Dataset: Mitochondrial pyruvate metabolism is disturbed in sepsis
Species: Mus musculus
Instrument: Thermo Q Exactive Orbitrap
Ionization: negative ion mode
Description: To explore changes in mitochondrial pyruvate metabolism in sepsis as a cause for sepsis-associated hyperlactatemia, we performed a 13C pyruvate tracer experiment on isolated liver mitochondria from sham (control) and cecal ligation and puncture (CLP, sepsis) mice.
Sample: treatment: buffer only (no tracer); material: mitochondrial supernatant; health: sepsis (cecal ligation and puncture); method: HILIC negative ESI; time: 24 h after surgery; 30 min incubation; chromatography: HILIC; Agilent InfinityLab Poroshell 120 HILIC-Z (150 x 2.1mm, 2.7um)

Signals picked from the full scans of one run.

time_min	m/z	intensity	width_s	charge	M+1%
26.98	666.469	6.7e5	13	-	-
26.98	463.247	5.1e5	11	-	-
26.98	648.459	5.0e5	14	-	-
26.98	370.241	4.0e5	17	-	-
26.98	124.040	3.6e5	23	-	-
26.98	594.412	3.5e5	11	-	-
26.98	391.258	3.0e5	9	-	-
26.98	91.817	2.9e5	7	-	-
26.99	735.526	3.4e6	10	1	44
26.99	280.178	5.8e5	14	-	-
26.99	652.491	5.6e5	10	-	-
26.99	435.247	4.1e5	12	-	-
27.00	345.193	4.3e5	14	-	-
27.01	367.246	1.2e6	10	-	-
27.01	450.265	9.8e5	11	-	-
27.01	430.255	7.4e5	12	-	-
27.01	367.243	5.2e5	14	-	-
27.01	260.149	3.3e5	24	-	-
27.01	393.237	3.0e5	24	-	-
27.02	285.217	6.4e5	33	-	-
27.02	345.274	3.2e5	9	-	-
27.02	246.189	3.1e5	11	-	-
27.03	310.220	7.8e5	16	-	-
27.03	323.196	3.2e5	9	-	-
27.04	396.274	3.1e5	11	-	-
27.04	737.531	3.0e5	6	-	-
27.05	663.468	5.3e5	14	-	-
27.05	403.235	4.3e5	11	-	-
27.05	453.296	3.4e5	25	-	-
27.05	699.534	3.1e5	13	-	-
27.06	278.175	3.3e6	15	1	20
27.06	245.186	2.1e6	18	-	-
27.06	707.568	8.8e5	10	-	-
27.06	305.207	4.4e5	22	-	-
27.06	427.353	3.9e5	10	-	-
27.07	220.134	8.0e5	25	-	-
27.07	117.925	3.2e5	51	-	-
27.08	339.299	7.9e6	20	1	22
27.08	252.196	1.5e6	18	1	18
27.09	415.316	6.4e5	29	-	-
27.09	367.268	6.1e5	13	-	-
27.09	212.201	5.9e5	13	-	-
27.09	717.515	4.9e5	13	-	-
27.09	469.364	3.5e5	16	-	-
27.09	708.571	3.4e5	8	-	-
27.10	399.285	1.8e6	17	-	-
27.10	377.273	5.1e5	21	-	-
27.10	662.474	4.2e5	6	-	-
27.10	141.019	3.6e5	5	-	-
27.11	395.290	2.5e6	37	1	26
27.11	368.206	3.3e5	17	-	-
27.12	169.123	7.8e5	35	-	-
27.12	134.025	3.2e5	5	-	-
27.13	349.247	5.6e6	21	1	21
27.13	375.276	1.6e6	24	-	-
27.13	405.274	4.7e5	41	-	-
27.13	326.313	4.3e5	9	-	-
27.13	481.328	3.5e5	26	-	-
27.13	237.136	2.7e6	17	-	-
27.13	169.087	9.9e5	19	-	-
27.13	168.103	8.2e5	72	-	-
27.13	401.337	3.8e5	15	-	-
27.14	296.204	7.0e5	20	-	-
27.14	395.326	4.9e5	17	-	-
27.14	296.221	4.1e5	27	-	-
27.14	341.206	3.0e5	9	-	-
27.15	480.343	1.5e6	21	1	35
27.15	306.181	3.1e5	10	-	-
27.16	355.230	3.0e6	16	1	10
27.16	408.308	2.7e6	14	1	23
27.16	666.615	1.0e6	11	1	53
27.16	339.263	9.3e5	21	-	-
27.16	327.191	8.5e5	16	-	-
27.16	293.222	8.3e5	22	-	-
27.16	621.521	7.7e5	12	-	-
27.16	315.227	7.1e5	20	-	-
27.16	366.299	6.8e5	17	-	-
27.16	607.505	4.8e5	20	-	-
27.16	400.288	4.5e5	21	-	-
27.16	234.975	3.5e5	42	-	-
27.16	128.072	3.5e5	263	-	-
27.17	376.280	3.8e5	13	-	-
27.17	238.140	3.7e5	12	-	-
27.18	653.620	8.2e5	11	1	47
27.18	485.432	3.4e5	12	-	-
27.19	295.201	3.6e6	24	-	-
27.19	355.222	8.4e5	37	-	-
27.19	436.309	7.4e5	15	-	-
27.19	326.296	5.3e5	7	-	-
27.19	490.312	3.6e5	10	-	-
27.19	341.170	3.3e5	11	-	-
27.20	414.369	1.3e6	17	-	-
27.20	227.212	9.5e5	12	-	-
27.20	330.182	8.8e5	16	-	-
27.20	422.293	8.7e5	14	-	-
27.20	181.123	4.7e5	125	-	-
27.20	282.198	3.3e5	7	-	-
27.21	334.237	5.1e6	13	1	22
27.21	251.152	4.1e6	14	-	-
27.21	435.285	2.1e6	17	-	-
27.22	194.082	4.2e5	42	-	-
27.22	396.274	3.0e5	6	-	-
27.23	329.243	2.9e6	13	1	20
27.23	415.372	3.6e5	14	-	-
27.23	306.170	3.2e5	7	-	-
27.23	72.993	2.9e5	30	-	-
27.24	447.133	4.4e5	10	-	-
27.24	386.326	4.1e5	11	-	-
27.24	364.258	3.9e5	13	-	-
27.24	566.454	3.7e5	22	-	-
27.25	316.211	8.0e5	24	-	-
27.25	597.521	4.3e5	15	-	-
27.26	525.391	9.1e5	10	-	-
27.26	354.347	4.8e5	18	-	-
27.26	290.175	4.5e5	19	-	-
27.27	126.129	2.6e6	13	-	-
27.27	570.485	9.1e5	10	1	38
27.27	394.181	5.6e5	11	-	-
27.27	278.211	4.8e5	24	-	-
27.27	378.227	4.3e5	28	-	-
27.27	579.472	4.1e5	5	-	-
27.27	283.201	4.1e5	20	-	-
27.28	312.178	3.9e6	13	1	15
27.28	394.270	1.3e6	22	1	29
27.28	271.210	1.3e6	21	-	-
27.28	557.490	9.4e5	9	1	36
27.28	234.149	7.5e5	20	-	-
27.28	325.157	4.8e5	10	-	-
27.28	416.264	4.2e5	17	-	-
27.28	335.232	3.7e5	55	-	-
27.28	326.296	3.6e5	3	-	-
27.29	609.521	9.7e5	13	1	39
27.29	436.289	5.6e5	14	-	-
27.29	281.186	4.0e5	14	-	-
27.29	499.374	3.4e5	11	-	-
27.29	389.300	3.2e5	9	-	-
27.29	332.221	3.1e5	5	-	-
27.30	310.212	4.7e5	13	-	-
27.30	461.358	4.1e5	9	-	-
27.30	514.394	4.1e5	11	-	-
27.30	265.199	3.1e5	18	-	-
27.31	252.160	1.8e6	28	1	16
27.31	501.390	6.2e5	12	-	-
27.31	252.155	5.6e5	14	-	-
27.31	340.178	4.8e5	11	-	-
27.31	258.170	3.8e5	16	-	-
27.31	512.406	3.0e5	8	-	-
27.32	330.227	4.3e6	29	1	21
27.32	299.232	2.0e6	21	1	18
27.32	260.149	3.7e5	187	-	-
27.32	346.200	3.5e5	9	-	-
27.33	397.306	2.0e6	27	1	23
27.33	337.284	1.7e6	21	-	-
27.33	387.248	8.5e5	19	-	-
27.33	313.200	5.3e5	14	-	-
27.33	306.183	4.9e5	20	-	-
27.33	323.185	4.0e5	14	-	-
27.34	270.206	7.2e6	24	-	-
27.34	369.238	1.8e6	20	1	21
27.35	326.163	5.0e5	13	-	-
27.35	267.207	4.5e5	17	-	-
27.35	225.168	3.6e5	13	-	-
27.35	302.196	3.5e5	2	-	-
27.35	224.201	7.1e5	11	-	-
27.35	433.270	4.4e5	121	-	-
27.35	141.019	4.2e5	11	-	-
27.36	513.391	1.3e6	13	-	-
27.36	320.179	4.1e5	28	-	-
27.36	274.165	3.5e5	53	-	-
27.36	265.191	3.2e5	21	-	-
27.37	401.337	3.4e5	11	-	-
27.37	362.231	3.0e5	9	-	-
27.39	194.155	6.3e5	23	-	-
27.39	444.307	3.8e5	18	-	-
27.39	86.061	3.1e5	40	-	-
27.40	271.190	3.9e5	11	-	-
27.41	325.248	7.0e5	47	-	-
27.41	511.375	6.8e5	18	-	-
27.41	509.359	6.8e5	32	-	-
27.41	437.265	4.0e5	67	-	-
27.41	494.395	3.8e5	10	-	-
27.41	340.247	3.1e5	6	-	-
27.42	237.116	8.3e5	11	-	-
27.42	338.287	4.4e5	16	-	-
27.42	373.261	4.3e5	17	-	-
27.42	396.238	3.8e5	74	-	-
27.42	368.206	3.5e5	10	-	-
27.42	292.154	3.4e5	24	-	-
27.42	351.235	3.2e5	13	-	-
27.42	332.221	3.0e5	21	-	-
27.43	277.180	2.4e6	12	1	18
27.43	419.290	1.2e6	30	1	30
27.43	294.217	5.8e5	26	-	-
27.43	253.180	3.2e5	16	-	-
27.43	354.282	3.2e5	20	-	-
27.44	362.279	1.1e6	14	-	-
27.44	251.176	9.8e5	17	-	-
27.44	167.071	6.0e5	17	-	-
27.44	410.253	5.9e5	94	-	-
27.44	394.331	3.4e5	10	-	-
